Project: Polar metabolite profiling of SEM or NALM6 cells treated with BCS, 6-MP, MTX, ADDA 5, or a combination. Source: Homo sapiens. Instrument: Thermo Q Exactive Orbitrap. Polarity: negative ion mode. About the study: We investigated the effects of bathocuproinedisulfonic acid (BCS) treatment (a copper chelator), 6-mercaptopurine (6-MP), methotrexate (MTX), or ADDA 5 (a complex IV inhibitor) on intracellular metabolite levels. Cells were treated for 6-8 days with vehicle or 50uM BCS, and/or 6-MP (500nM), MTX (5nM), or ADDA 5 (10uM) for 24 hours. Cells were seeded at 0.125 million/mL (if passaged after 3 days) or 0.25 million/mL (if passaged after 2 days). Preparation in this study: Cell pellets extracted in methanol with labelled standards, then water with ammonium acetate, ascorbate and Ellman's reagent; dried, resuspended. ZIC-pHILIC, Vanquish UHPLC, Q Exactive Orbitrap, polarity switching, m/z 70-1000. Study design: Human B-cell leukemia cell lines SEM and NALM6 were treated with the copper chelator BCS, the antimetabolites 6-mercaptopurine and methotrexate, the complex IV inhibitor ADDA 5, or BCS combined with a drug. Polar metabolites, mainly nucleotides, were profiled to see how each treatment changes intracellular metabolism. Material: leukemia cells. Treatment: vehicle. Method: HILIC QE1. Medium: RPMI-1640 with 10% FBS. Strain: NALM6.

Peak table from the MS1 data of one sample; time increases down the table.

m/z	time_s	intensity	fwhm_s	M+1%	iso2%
293.176	8	4.8e5	9	-	-
293.176	12	5.2e5	6	-	-
257.982	12	5.1e5	6	-	-
169.992	24	3.3e6	12	-	-
169.992	33	3.1e6	16	-	-
257.982	33	8.0e5	10	16	21
169.008	35	5.3e5	121	-	-
94.981	38	4.3e6	15	-	-
80.965	38	2.1e6	54	-	-
169.992	45	3.1e6	6	-	-
105.019	45	2.4e6	99	-	-
85.004	45	1.8e6	134	-	-
135.030	52	2.7e6	23	-	-
169.992	54	3.1e6	9	-	-
88.004	55	1.1e6	64	-	-
94.981	70	5.6e6	33	-	-
169.992	73	2.9e6	18	-	-
94.981	89	4.6e6	11	2	-
747.520	105	1.2e6	10	-	-
534.304	105	7.8e5	5	24	-
834.530	105	6.7e5	10	-	-
819.520	105	6.1e5	10	53	-
122.036	105	5.7e5	28	-	-
166.054	105	5.7e5	21	-	-
484.307	107	2.1e6	5	25	4
654.304	107	1.9e6	13	-	-
99.020	109	4.7e5	107	-	-
883.536	110	1.1e6	8	47	-
172.958	110	1.0e6	24	-	-
861.552	110	7.8e5	8	54	-
835.535	110	7.8e5	8	83	-
812.546	110	7.6e5	10	42	-
810.531	110	6.5e5	10	-	-
748.525	110	6.3e5	8	34	-
722.515	110	6.0e5	5	-	-
888.569	110	6.0e5	8	39	-
232.925	110	5.9e5	4	-	-
767.545	110	5.5e5	5	-	-
857.520	110	5.2e5	8	42	-
761.517	110	4.8e5	8	-	-
379.040	112	4.8e5	5	-	-
410.002	115	5.6e6	4	-	-
885.552	115	4.8e6	14	-	-
154.981	115	4.2e6	6	-	-
281.249	115	4.2e6	6	15	-
325.185	115	3.8e6	5	19	-
394.007	115	3.6e6	8	-	-
420.034	115	3.4e6	6	21	-
485.993	115	3.4e6	8	18	-
265.148	115	3.3e6	4	-	-
438.992	115	3.2e6	5	23	-
248.080	115	3.0e6	5	17	-
289.998	115	2.4e6	6	-	-
279.160	115	2.3e6	8	-	-
80.965	115	2.2e6	21	-	-
388.061	115	1.8e6	8	-	-
766.542	115	1.8e6	6	-	-
94.114	115	1.7e6	5	-	-
241.218	115	1.7e6	6	-	-
297.153	115	1.7e6	4	-	-
339.200	115	1.5e6	4	-	-
506.979	115	1.5e6	5	-	-
106.041	115	1.4e6	8	-	-
786.529	115	1.4e6	6	-	-
269.213	115	1.3e6	5	-	-
382.997	115	1.3e6	5	-	-
269.249	115	1.3e6	6	-	-
337.013	115	1.2e6	5	-	-
271.228	115	1.2e6	8	-	-
268.984	115	1.1e6	8	-	-
185.987	115	9.2e5	8	-	-
297.244	115	8.9e5	5	-	-
312.291	115	7.6e5	13	-	-
316.011	115	7.5e5	8	-	-
655.307	115	7.1e5	4	-	-
287.983	115	6.7e5	5	-	-
318.998	115	6.4e5	10	-	-
81.046	115	6.2e5	10	-	-
177.031	115	5.2e5	31	-	-
606.992	115	4.6e5	5	-	-
227.202	116	4.0e6	8	15	-
391.025	116	3.5e6	8	25	48
260.993	116	3.0e6	8	12	-
341.061	116	1.7e6	8	-	-
290.991	116	1.2e6	7	-	-
305.019	116	1.1e6	5	-	-
416.948	116	7.5e5	5	-	-
394.966	117	6.5e6	7	-	-
152.989	117	6.0e6	6	-	-
275.980	117	5.4e6	8	-	-
276.988	117	5.3e6	7	13	11
408.981	117	4.8e6	6	18	21
180.013	117	4.0e6	6	-	-
277.181	117	3.7e6	5	15	-
123.999	117	3.3e6	8	-	-
447.135	117	3.1e6	5	-	-
820.572	117	3.1e6	6	-	-
259.985	117	2.8e6	5	-	-
682.013	117	2.8e6	5	-	-
199.171	117	2.8e6	6	-	-
224.003	117	2.7e6	6	-	-
788.547	117	2.5e6	6	-	-
212.003	117	2.4e6	6	-	-
257.982	117	2.2e6	8	15	-
193.008	117	2.2e6	8	-	-
185.969	117	1.9e6	6	-	-
846.588	117	1.7e6	5	-	-
110.991	117	1.7e6	8	-	-
226.007	117	1.7e6	8	-	-
168.984	117	1.6e6	10	-	-
349.978	117	1.4e6	12	-	-
698.008	117	1.4e6	3	-	-
94.113	117	1.4e6	5	-	-
226.009	117	1.3e6	5	-	-
94.753	117	1.3e6	6	-	-
305.993	117	1.2e6	5	-	-
201.982	117	1.2e6	8	-	-
363.979	117	1.1e6	7	-	-
122.991	117	1.1e6	8	-	-
253.218	117	1.1e6	5	-	-
334.002	117	1.0e6	5	-	-
163.077	117	1.0e6	10	-	-
181.992	117	9.9e5	6	-	-
251.096	117	9.8e5	7	-	-
229.977	117	9.7e5	8	-	-
426.987	117	9.6e5	5	-	-
105.751	117	9.3e5	8	-	-
794.555	117	9.2e5	5	-	-
198.005	117	8.7e5	8	-	-
151.981	117	8.7e5	8	-	-
76.970	117	8.5e5	8	-	-
373.992	117	8.2e5	4	-	-
303.233	117	8.2e5	5	-	-
295.155	117	8.1e5	13	-	-
233.057	117	8.0e5	5	-	-
243.197	117	7.9e5	6	-	-
209.155	117	7.7e5	6	-	-
195.139	117	7.3e5	6	-	-
182.028	117	7.2e5	5	-	-
482.255	117	7.2e5	10	73	-
227.165	117	7.0e5	6	-	-
284.260	117	6.8e5	11	-	-
230.994	117	6.4e5	6	-	-
289.981	117	6.3e5	6	-	-
225.010	117	6.1e5	5	-	-
289.024	117	5.9e5	4	-	-
666.018	117	5.7e5	4	-	-
299.260	117	5.6e5	5	-	-
226.033	117	5.3e5	6	-	-
512.992	117	5.0e5	5	-	-
227.998	117	4.9e5	5	-	-
221.155	117	4.7e5	5	-	-
282.281	117	4.6e5	7	-	-
388.156	117	4.6e5	6	-	-
275.014	117	4.5e5	6	-	-
269.140	118	2.1e6	6	-	-
239.129	118	1.5e6	6	-	-
226.028	118	1.2e6	8	-	-
229.017	118	1.2e6	8	-	-
228.023	118	1.0e6	5	-	-
185.155	118	9.8e5	6	-	-
423.036	118	9.6e5	11	-	-
379.040	118	9.1e5	5	-	-
249.150	118	8.7e5	6	-	-
223.029	118	8.5e5	6	-	-
458.970	118	7.7e5	12	-	-
213.150	118	6.7e5	6	-	-
354.102	118	6.6e5	11	-	-
241.181	118	6.0e5	7	-	-
251.483	118	5.7e5	6	-	-
370.006	118	5.6e5	8	-	-
325.166	118	4.7e5	14	-	-
236.105	118	4.5e5	6	-	-
639.900	121	8.4e5	9	-	-
503.975	122	5.8e5	13	-	-
584.358	124	1.2e6	11	-	-
255.114	124	9.7e5	12	-	-
500.279	124	7.9e5	9	-	-
582.343	124	7.9e5	11	-	-
498.291	124	6.7e5	10	30	-
350.985	124	6.6e5	6	-	-
427.072	124	5.5e5	11	-	-
604.327	124	4.6e5	10	-	-
332.072	124	6.4e6	6	17	-
245.972	124	5.0e6	4	-	-
289.102	124	4.4e6	5	22	-
249.088	124	3.6e6	6	14	-
297.100	124	2.0e6	7	-	-
239.060	124	1.6e6	4	-	-
286.066	124	1.3e6	6	-	-
329.126	124	1.2e6	7	-	-
233.972	124	1.2e6	8	-	-
223.029	124	1.1e6	5	-	-
330.056	124	1.1e6	6	-	-
201.982	124	1.1e6	8	-	-
287.050	124	8.0e5	5	-	-
410.996	124	7.7e5	13	-	-
510.110	124	6.5e5	10	-	-
274.029	124	6.4e5	5	-	-
307.112	124	6.2e5	5	-	-
253.145	124	6.0e5	11	-	-
536.506	124	6.0e5	7	-	-
237.125	124	5.8e5	11	-	-
346.029	124	5.7e5	10	-	-
311.115	124	5.7e5	8	-	-
249.033	124	5.6e5	5	-	-
303.948	124	5.5e5	8	-	-
481.998	124	5.4e5	6	-	-
256.156	124	5.1e5	13	-	-
302.043	124	5.1e5	8	-	-
515.992	124	5.0e5	6	-	-
368.033	124	4.8e5	6	-	-
328.286	124	4.6e5	5	-	-
360.030	126	5.6e6	7	19	5
457.054	126	5.5e6	6	17	7
770.056	126	5.4e6	6	-	-
277.083	126	4.8e6	8	16	-
334.033	126	3.9e6	7	11	6
693.110	126	3.6e6	7	30	13
123.999	126	3.6e6	11	-	-
171.139	126	3.5e6	6	-	-
269.105	126	2.9e6	6	11	-
448.083	126	2.7e6	7	21	-
212.075	126	2.6e6	10	-	-
820.573	126	2.6e6	10	46	-
299.116	126	2.3e6	10	23	-
792.542	126	2.1e6	8	35	-
439.057	126	2.0e6	6	16	-
221.082	126	2.0e6	6	-	-
106.996	126	1.9e6	10	-	-
154.981	126	1.9e6	8	-	-
229.959	126	1.9e6	8	-	-
83.025	126	1.7e6	11	-	-
359.172	126	1.6e6	7	-	-
766.542	126	1.4e6	8	-	-
185.118	126	1.3e6	6	-	-
401.111	126	1.3e6	8	-	-
389.129	126	1.2e6	7	-	-
413.065	126	1.2e6	7	-	-
448.308	126	1.1e6	7	-	-
846.588	126	1.1e6	8	71	-
433.029	126	1.1e6	6	29	25
136.023	126	1.0e6	8	-	-
885.552	126	9.7e5	8	56	-
211.134	126	9.5e5	8	-	-
111.020	126	8.2e5	10	-	-
304.022	126	8.2e5	8	-	-
198.005	126	8.0e5	11	-	-
122.007	126	7.7e5	6	-	-
763.563	126	7.6e5	8	-	-
241.145	126	7.5e5	13	-	-
318.968	126	7.4e5	7	-	-
200.998	126	7.1e5	16	-	-
788.547	126	7.1e5	8	-	-
408.034	126	6.9e5	5	-	-
228.078	126	6.8e5	10	-	-
137.007	126	6.6e5	8	-	-
225.150	126	6.6e5	6	-	-
227.129	126	6.4e5	5	-	-
126.020	126	6.2e5	46	-	-
167.108	126	6.2e5	6	-	-
842.557	126	6.1e5	8	-	-
819.561	126	6.0e5	8	-	-
460.083	126	5.6e5	6	-	-
425.005	126	5.6e5	5	-	-
99.020	126	5.5e5	54	-	-
295.988	126	5.5e5	8	-	-
125.036	126	5.4e5	8	-	-
285.127	126	5.1e5	6	-	-
267.048	126	4.8e5	6	-	-
258.171	126	4.7e5	13	-	-
236.106	126	4.6e5	6	-	-
297.171	126	4.6e5	7	-	-
376.974	126	4.6e5	9	-	-
245.140	126	4.6e5	4	-	-
585.361	126	4.6e5	8	-	-
254.052	127	6.4e6	8	-	-
284.050	127	4.8e6	7	-	-
288.045	127	3.7e6	8	15	-
409.047	127	3.3e6	8	22	-
318.056	127	3.1e6	8	19	-
381.982	127	1.9e6	13	-	-
332.035	127	8.5e5	8	-	-
344.027	127	7.4e5	5	-	-
557.045	127	7.3e5	10	41	-
267.089	127	5.9e5	10	-	-
256.055	127	5.2e5	10	-	-
396.040	127	4.7e5	4	-	-
282.021	127	4.5e5	8	-	-
151.010	128	6.1e6	8	7	24
228.161	128	5.3e6	6	14	-
129.092	128	5.1e6	10	9	-
150.002	128	4.1e6	8	-	-
362.046	128	3.9e6	11	18	-
429.088	128	2.3e6	8	21	-
152.018	128	2.3e6	8	-	-
120.999	128	2.0e6	8	-	-
534.084	128	1.6e6	8	24	-
165.031	128	1.6e6	8	-	-
167.038	128	1.6e6	8	-	-
556.327	128	1.3e6	11	25	-
106.041	128	1.2e6	10	-	-
219.078	128	1.2e6	8	-	-
314.061	128	1.1e6	8	-	-
392.056	128	1.0e6	10	-	-
271.055	128	6.0e5	8	-	-
255.089	128	5.7e5	10	-	-
366.064	128	5.5e5	8	-	-
189.067	128	5.3e5	8	-	-
750.546	128	4.5e5	10	-	-
197.996	129	6.9e6	6	-	-
254.023	129	4.2e6	7	12	29
177.067	129	2.3e6	8	-	-
199.994	129	2.3e6	6	-	-
149.010	129	1.4e6	6	-	-
136.040	129	1.3e6	13	-	-
166.041	129	9.1e5	6	-	-
425.042	129	6.7e5	6	-	-
210.033	129	6.7e5	6	-	-
289.933	129	6.4e5	6	-	-
285.053	129	5.8e5	10	-	-
327.056	129	5.4e5	6	-	-
366.023	130	2.0e6	6	17	-
438.992	130	1.8e6	11	19	15
582.095	130	1.5e6	8	27	-
393.982	130	1.5e6	8	-	-
224.039	130	1.0e6	6	-	-
240.078	130	4.9e5	6	-	-
401.057	130	4.6e5	8	-	-
323.035	131	6.6e6	5	16	5
152.989	131	3.1e6	11	-	-
171.103	131	2.8e6	10	-	-
135.030	131	2.5e6	29	-	-
479.092	131	2.4e6	8	24	-
279.045	131	2.4e6	6	13	-
260.050	131	2.3e6	8	14	-
199.983	131	2.1e6	13	-	-
239.546	131	2.0e6	8	29	-
304.040	131	1.5e6	6	20	-
300.045	131	1.4e6	13	-	-
527.035	131	1.4e6	8	24	-
255.061	131	1.3e6	10	-	-
433.099	131	1.3e6	8	24	24
818.557	131	1.2e6	8	-	-
543.030	131	8.6e5	8	29	-
443.039	131	7.6e5	6	-	-
168.030	131	6.6e5	6	-	-
364.992	131	6.2e5	8	-	-
868.572	131	5.9e5	8	-	-
271.120	131	5.9e5	8	-	-
522.084	131	5.8e5	10	-	-
241.085	131	5.5e5	5	-	-
254.698	131	4.7e5	5	-	-
312.055	132	2.0e6	8	14	-
296.024	132	6.1e5	6	-	-
115.077	132	6.8e6	11	-	-
396.034	132	6.2e6	6	18	7
164.059	132	5.7e6	6	-	-
458.068	132	3.5e6	6	21	-
348.067	132	3.3e6	4	13	-
232.073	132	3.2e6	6	14	-
267.063	132	2.4e6	4	22	-
471.993	132	1.8e6	11	19	-
430.072	132	1.7e6	6	17	-
428.003	132	1.6e6	6	17	-
400.062	132	1.6e6	6	-	-
584.111	132	1.4e6	5	24	-
547.955	132	1.4e6	3	-	-
520.068	132	1.3e6	8	29	-
550.079	132	1.2e6	5	29	-
526.167	132	1.2e6	6	31	-
295.899	132	1.2e6	6	-	-
386.083	132	1.1e6	5	-	-
428.057	132	1.1e6	4	-	-
246.089	132	1.0e6	5	-	-
504.073	132	9.3e5	6	11	-
403.127	132	8.4e5	10	10	-
321.073	132	7.6e5	8	-	-
331.142	132	7.4e5	8	-	-
445.083	132	7.0e5	5	-	-
414.078	132	6.8e5	5	-	-
382.995	132	6.6e5	10	-	-
231.975	132	6.0e5	5	-	-
353.007	132	5.6e5	5	-	-
344.036	132	5.5e5	8	-	-
351.004	132	5.5e5	5	-	-
301.131	132	5.3e5	9	-	-
315.111	132	5.1e5	6	-	-
348.002	132	5.0e5	8	-	-
275.069	132	4.9e5	11	-	-
256.073	132	4.8e5	5	-	-
614.121	132	4.8e5	5	-	-
271.980	132	4.6e5	6	-	-
297.896	132	4.5e5	6	-	-
529.051	132	4.4e5	5	-	-
505.122	134	1.1e6	5	24	-
267.099	136	2.3e6	5	14	-
237.088	136	1.8e6	5	10	-
373.992	136	8.6e5	5	-	-
157.087	136	8.0e5	22	-	-
